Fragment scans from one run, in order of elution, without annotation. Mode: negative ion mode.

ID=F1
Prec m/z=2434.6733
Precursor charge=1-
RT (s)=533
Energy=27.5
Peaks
215.7610   79
218.6312   59
330.3846   93
405.5473   86
513.3516   98
947.5376   100
$$$$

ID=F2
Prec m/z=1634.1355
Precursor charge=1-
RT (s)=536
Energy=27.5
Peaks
168.0440   2
224.0699   3
255.2334   22
256.2368   3
259.2433   6
281.2485   21
282.2514   4
303.2328   100
304.2364   25
329.2480   3
480.3077   6
506.3252   6
507.3267   3
766.5375   12
767.5457   11
792.5565   11
793.5568   9
$$$$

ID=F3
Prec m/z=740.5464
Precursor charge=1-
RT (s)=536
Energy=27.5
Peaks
91.9775   4
152.9970   8
171.0068   3
241.2178   36
288.2926   100
377.2103   2
469.2552   4
740.5469   10
$$$$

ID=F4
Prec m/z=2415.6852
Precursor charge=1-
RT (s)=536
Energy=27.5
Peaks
255.2334   30
259.2436   7
281.2494   11
288.0278   2
303.2330   100
304.2373   8
434.8363   3
444.6273   3
480.3130   11
506.3278   5
667.6081   3
677.5722   3
766.5411   32
767.5503   7
792.5530   14
886.4726   4
902.6898   3
1704.5591   4
1755.8479   3
$$$$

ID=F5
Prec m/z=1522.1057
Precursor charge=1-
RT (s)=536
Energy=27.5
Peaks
126.8458   2
152.9972   6
169.9722   3
241.2179   40
287.2862   5
288.2924   100
310.0955   3
340.3401   3
357.2952   2
373.8176   3
377.2095   4
450.3804   2
469.2578   4
478.3839   3
497.2491   3
740.5460   47
784.9595   3
1122.8296   3
1317.9203   3
1515.6167   4
$$$$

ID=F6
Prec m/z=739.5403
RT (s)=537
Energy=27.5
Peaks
91.9732   5
152.9966   8
241.2178   35
287.2535   3
287.2862   100
287.3192   3
377.2099   2
469.2548   2
739.5406   10
$$$$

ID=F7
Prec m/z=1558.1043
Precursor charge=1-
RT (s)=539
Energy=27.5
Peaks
121.8635   13
253.2190   61
255.2349   49
303.2026   20
303.2340   100
315.0845   20
615.8802   25
684.8328   25
$$$$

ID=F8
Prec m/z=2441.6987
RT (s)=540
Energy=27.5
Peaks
177.2647   15
180.2831   14
193.4702   17
198.0074   14
233.1644   16
243.9588   18
245.1527   15
246.2733   16
281.2477   23
289.5527   21
303.2334   100
514.8613   24
636.3259   23
792.5516   35
1259.1467   29
1716.7091   28
1812.4459   28
1824.4526   30
$$$$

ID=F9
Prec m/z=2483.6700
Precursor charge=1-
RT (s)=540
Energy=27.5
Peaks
177.9758   35
212.1126   34
242.6553   37
255.0504   37
257.9316   42
303.2325   100
315.9059   40
330.0846   39
466.3651   48
476.1777   53
719.9565   43
1183.0704   58
1760.5504   67
$$$$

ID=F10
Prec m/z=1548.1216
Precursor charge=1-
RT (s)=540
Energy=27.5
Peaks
179.4819   10
179.5168   10
241.2184   30
288.2926   100
359.3406   9
503.9419   11
589.8174   11
740.5475   44
978.0784   11
$$$$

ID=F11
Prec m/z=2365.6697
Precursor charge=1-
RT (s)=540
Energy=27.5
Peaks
185.0672   6
191.9058   6
211.7203   6
255.2336   55
266.7153   7
279.2332   47
303.2328   100
364.2701   10
407.0186   8
742.5443   27
766.5392   56
1972.8250   11
$$$$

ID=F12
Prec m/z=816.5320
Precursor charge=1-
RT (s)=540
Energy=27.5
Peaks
59.0137   7
89.9141   3
91.9719   5
91.9779   8
219.2616   3
239.9182   4
253.2188   4
255.2328   46
279.2329   100
281.2484   12
303.2332   26
480.3071   5
742.5385   6
761.6880   4
$$$$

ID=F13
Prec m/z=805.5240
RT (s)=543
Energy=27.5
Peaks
91.9761   7
168.0437   4
255.2332   28
256.2367   30
257.2397   17
258.2413   4
279.2329   68
280.2363   100
281.2395   57
282.2420   16
481.3146   2
482.3156   4
483.3191   2
745.5472   10
$$$$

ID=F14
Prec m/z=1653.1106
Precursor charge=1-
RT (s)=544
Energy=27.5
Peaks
146.0073   55
149.3288   61
225.0038   60
237.3808   64
279.8162   75
292.7183   75
342.1489   78
537.8494   84
618.9546   84
1123.3729   100
$$$$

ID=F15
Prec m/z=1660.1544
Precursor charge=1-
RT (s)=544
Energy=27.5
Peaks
121.4387   19
180.8202   29
181.2460   24
281.2481   48
284.0289   28
303.2327   100
327.6765   30
566.0226   38
618.7839   35
760.3145   35
816.1115   43
1238.2748   39
1238.6415   36
$$$$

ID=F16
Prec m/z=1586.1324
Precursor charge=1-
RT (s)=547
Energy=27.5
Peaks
168.0440   2
255.2334   20
256.2368   3
279.2332   100
280.2363   4
281.2488   17
303.2336   8
304.2355   4
480.3075   4
506.3240   3
742.5392   15
743.5419   2
766.5401   2
767.5415   2
768.5554   16
$$$$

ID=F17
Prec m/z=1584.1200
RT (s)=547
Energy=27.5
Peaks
144.3053   2
168.0437   5
205.1974   3
208.0999   3
224.0697   3
255.2088   6
255.2336   70
259.2432   4
272.6331   3
279.2332   100
303.2332   82
406.6119   3
471.3444   3
480.3129   15
596.1450   3
742.5412   34
749.4641   4
766.5418   33
1298.7987   4
$$$$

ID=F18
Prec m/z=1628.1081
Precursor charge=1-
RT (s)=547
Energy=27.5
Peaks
112.9870   100
129.4904   5
132.4385   6
141.9605   5
143.8917   5
157.2494   7
177.8056   6
183.4875   6
186.9438   6
255.2326   18
279.2331   49
392.2755   9
742.5522   9
820.8777   13
911.1088   12
$$$$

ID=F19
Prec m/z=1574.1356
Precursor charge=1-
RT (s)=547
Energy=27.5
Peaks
255.2343   37
277.4753   5
279.2332   100
317.6871   5
356.1982   6
368.8267   5
480.3091   10
626.4688   7
742.5355   35
1149.2612   7
1189.8605   7
$$$$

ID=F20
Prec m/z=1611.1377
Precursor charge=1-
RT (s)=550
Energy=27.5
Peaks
118.4328   3
130.9732   4
139.0603   4
168.0434   6
182.7089   5
206.8651   5
221.5930   6
255.2336   40
279.2330   100
280.2369   24
281.2488   38
282.2524   8
303.2337   95
304.2361   19
365.6960   6
436.0228   7
742.5390   25
743.5363   11
792.5508   14
793.5614   17
$$$$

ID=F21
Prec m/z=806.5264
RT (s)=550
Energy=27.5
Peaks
91.9762   20
255.2328   42
256.2360   34
257.2405   22
258.2414   11
279.2329   68
280.2362   100
281.2393   80
282.2415   24
283.2443   14
284.2479   11
303.2317   11
327.2313   7
328.2354   10
329.2466   18
482.3193   6
484.3244   5
592.7035   7
616.0172   6
746.5515   11
$$$$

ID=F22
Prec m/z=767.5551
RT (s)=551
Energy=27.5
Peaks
91.9768   4
198.0181   2
241.2178   35
255.2331   4
256.2366   3
288.2926   100
303.2338   7
304.2376   7
478.2587   2
496.2702   2
767.5614   4
$$$$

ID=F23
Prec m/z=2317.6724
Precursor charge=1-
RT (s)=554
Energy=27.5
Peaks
255.2330   29
279.2331   100
280.2363   7
462.2987   3
480.3113   7
742.5405   44
743.5434   9
$$$$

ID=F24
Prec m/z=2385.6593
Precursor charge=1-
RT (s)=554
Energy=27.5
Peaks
190.6415   23
255.2330   43
279.2328   100
285.9091   30
303.8003   31
310.1394   29
311.1704   37
353.3000   34
516.5684   39
792.4971   36
1092.4198   38
$$$$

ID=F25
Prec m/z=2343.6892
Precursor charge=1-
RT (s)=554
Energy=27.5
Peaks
255.2331   19
279.2332   100
280.2357   7
281.2490   13
480.3118   4
506.3251   2
742.5396   28
743.5443   7
768.5557   16
769.5613   3
$$$$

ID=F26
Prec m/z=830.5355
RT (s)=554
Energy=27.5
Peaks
91.9749   4
168.0439   6
224.0693   3
279.2330   100
280.2364   91
281.2452   51
282.2520   37
283.2558   12
327.2321   5
506.3210   2
507.3269   4
508.3339   3
770.5653   10
$$$$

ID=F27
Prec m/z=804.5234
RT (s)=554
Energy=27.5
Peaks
78.9595   2
91.9768   3
168.0444   4
224.0700   4
255.2334   36
256.2368   31
257.2400   12
279.2331   97
280.2366   100
281.2394   36
327.2331   2
481.3131   4
482.3160   3
744.5443   12
$$$$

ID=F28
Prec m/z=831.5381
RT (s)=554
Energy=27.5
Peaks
91.9775   7
168.0441   6
245.8013   3
279.2330   65
279.2621   5
280.2051   3
280.2365   100
281.2410   57
282.2515   39
283.2562   21
284.2563   7
297.7402   3
327.2323   6
328.2361   4
349.0131   3
508.3303   5
509.3294   3
593.9462   3
749.5987   3
771.5644   8
789.2870   3
$$$$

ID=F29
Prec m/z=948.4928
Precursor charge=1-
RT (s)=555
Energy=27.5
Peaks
66.9066   20
91.9773   100
189.1475   23
352.9343   24
376.8165   25
420.1726   27
630.9841   27
646.2111   30
$$$$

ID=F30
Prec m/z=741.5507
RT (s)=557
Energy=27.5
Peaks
91.9725   18
91.9782   21
152.9970   11
241.2178   44
242.2218   27
255.2332   31
256.2369   29
288.2920   100
289.2960   77
303.2327   35
304.2366   46
305.2412   25
307.7361   11
316.7810   11
373.9720   10
586.4655   12
741.5460   31
$$$$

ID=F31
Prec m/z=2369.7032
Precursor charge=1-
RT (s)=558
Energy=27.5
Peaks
246.5447   3
255.2331   13
263.0131   2
279.2025   5
279.2330   100
280.2369   7
281.2484   25
423.2669   3
482.5550   3
506.3232   3
532.4051   3
533.7094   3
607.2919   3
742.5455   13
743.5563   4
768.5554   26
769.5629   5
897.0742   4
959.3535   3
1170.8076   5
2032.6777   4
2357.0818   4
$$$$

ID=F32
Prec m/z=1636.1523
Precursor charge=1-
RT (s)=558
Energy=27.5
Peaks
210.2965   15
265.3209   15
279.2330   100
280.2363   40
281.2494   35
303.2329   80
317.9214   21
653.0885   23
721.1083   22
$$$$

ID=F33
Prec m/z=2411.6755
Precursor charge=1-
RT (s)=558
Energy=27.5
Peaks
167.6746   32
196.9924   40
205.0055   38
279.2327   100
286.1329   38
309.8654   42
503.9445   48
742.5386   69
768.5538   53
941.5896   57
999.2839   57
1004.8746   71
1568.1908   58
$$$$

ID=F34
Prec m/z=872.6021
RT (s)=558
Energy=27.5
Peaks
89.0251   100
91.9755   44
112.9874   41
117.0023   8
123.9506   8
160.8444   7
226.9272   8
279.2327   26
281.2504   10
371.0014   8
417.7491   8
579.2972   7
$$$$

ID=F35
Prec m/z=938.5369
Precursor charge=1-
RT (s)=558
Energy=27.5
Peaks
91.9750   68
112.0789   12
112.9873   100
115.0897   13
$$$$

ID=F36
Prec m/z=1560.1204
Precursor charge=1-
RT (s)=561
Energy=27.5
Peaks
168.0432   2
224.0718   2
255.2335   33
279.2331   100
480.3100   7
695.9700   3
742.5416   36
$$$$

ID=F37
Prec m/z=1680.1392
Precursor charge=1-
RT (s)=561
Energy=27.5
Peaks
118.4269   34
178.5967   36
179.7683   33
227.4690   41
279.2334   100
335.6347   56
408.0777   48
768.5597   77
779.1101   68
941.9218   60
1074.1571   59
1100.6077   67
1192.8518   71
$$$$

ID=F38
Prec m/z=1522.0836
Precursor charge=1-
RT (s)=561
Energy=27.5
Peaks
110.6665   5
110.7762   6
120.5462   6
174.0669   6
255.2333   26
259.2436   7
281.2481   22
303.2330   100
494.1101   6
685.2246   6
710.5404   6
816.5836   6
1427.5618   8
$$$$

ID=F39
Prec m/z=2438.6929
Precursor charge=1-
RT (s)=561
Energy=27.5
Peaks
176.1454   28
180.2153   29
279.2324   100
377.1326   44
1797.2944   66
1858.2944   61
2083.6536   58
$$$$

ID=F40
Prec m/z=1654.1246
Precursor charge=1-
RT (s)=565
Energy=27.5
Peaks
139.6745   29
147.6759   30
188.0680   33
262.0162   34
279.2333   100
280.4567   36
296.2958   41
616.4471   45
635.6298   50
832.5064   52
$$$$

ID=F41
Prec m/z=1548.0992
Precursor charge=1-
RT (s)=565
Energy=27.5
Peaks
265.9337   9
281.2487   39
303.2335   100
338.9561   11
1205.3862   11
1240.0801   12
1337.6598   13
$$$$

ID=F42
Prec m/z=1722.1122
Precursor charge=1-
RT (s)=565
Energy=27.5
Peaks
120.9720   46
143.7672   44
146.7843   44
155.0902   60
187.4350   54
199.1282   50
224.3414   74
232.1786   60
458.4732   72
462.3352   62
501.4859   62
533.5224   67
548.6096   72
613.7853   73
1271.1428   96
1445.4248   100
$$$$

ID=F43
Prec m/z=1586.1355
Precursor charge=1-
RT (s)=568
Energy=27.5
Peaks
120.3593   2
125.4693   3
159.9386   3
224.0690   4
226.0057   3
237.1724   3
255.2329   14
261.6465   3
262.0395   3
275.1998   4
279.2333   100
281.2480   26
303.2313   6
370.6349   4
396.7524   5
446.4561   5
522.4197   4
604.1254   5
742.5409   16
768.5546   17
847.7510   5
988.4698   5
$$$$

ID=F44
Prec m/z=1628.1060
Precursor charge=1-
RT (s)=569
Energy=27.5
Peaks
112.9866   77
130.8697   45
138.1933   49
166.4540   49
279.2341   100
280.7122   60
355.0335   80
362.8676   72
428.5115   67
502.2395   87
513.9959   77
713.4649   80
774.9331   74
857.9957   88
867.3157   96
$$$$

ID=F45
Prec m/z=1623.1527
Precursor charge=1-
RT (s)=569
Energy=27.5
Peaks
112.9868   100
122.5811   21
178.0314   26
184.3981   23
279.2353   39
287.6434   32
294.4255   30
538.8369   36
712.3231   40
767.9464   35
$$$$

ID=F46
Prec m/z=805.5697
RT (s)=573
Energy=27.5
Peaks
80.8927   13
80.9725   16
91.9730   45
120.9097   15
131.9885   14
255.2328   38
256.2365   45
279.2310   87
280.2361   100
281.2385   53
288.2926   18
612.1539   19
$$$$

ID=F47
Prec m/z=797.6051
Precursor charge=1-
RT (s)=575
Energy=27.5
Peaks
168.0448   3
224.0696   2
241.2179   35
288.2927   100
466.2943   4
737.5821   5
$$$$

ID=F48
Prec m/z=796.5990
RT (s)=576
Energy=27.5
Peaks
91.9721   2
91.9785   3
168.0440   2
224.0694   2
241.2178   34
287.2864   100
466.2915   4
736.5768   5
$$$$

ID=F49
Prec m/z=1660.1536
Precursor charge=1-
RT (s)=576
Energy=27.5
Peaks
125.0293   5
190.2643   8
207.3345   10
221.3447   9
232.5433   8
237.0976   12
255.2327   48
285.2585   19
329.2482   100
480.3098   14
484.6977   11
489.2947   11
583.4707   12
792.5516   33
1085.5713   12
$$$$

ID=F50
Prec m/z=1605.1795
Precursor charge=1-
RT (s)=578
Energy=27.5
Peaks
115.4007   6
141.7914   7
187.8042   7
223.6686   7
232.5316   7
241.2178   37
255.2333   32
285.2578   21
288.2924   100
329.2480   69
338.3427   8
466.2931   11
480.3131   10
534.7216   11
724.9855   10
737.5805   43
792.5584   30
879.2826   11
$$$$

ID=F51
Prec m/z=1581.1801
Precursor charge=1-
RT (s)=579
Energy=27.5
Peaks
134.3762   4
151.5387   4
196.6566   5
241.2182   30
247.0306   6
255.2345   26
279.2333   18
280.0045   6
288.2925   93
305.2487   100
507.7090   7
737.5883   46
750.2429   9
768.5580   42
$$$$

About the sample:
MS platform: Thermo Q Exactive Orbitrap
Study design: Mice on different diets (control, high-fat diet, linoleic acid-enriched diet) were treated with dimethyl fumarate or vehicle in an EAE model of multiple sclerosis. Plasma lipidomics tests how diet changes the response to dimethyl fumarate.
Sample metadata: run type: pooled QC; material: Blood (plasma); chromatography: Reversed phase; Thermo Acclaim C30 (150 x 2.1mm,3um)
Title: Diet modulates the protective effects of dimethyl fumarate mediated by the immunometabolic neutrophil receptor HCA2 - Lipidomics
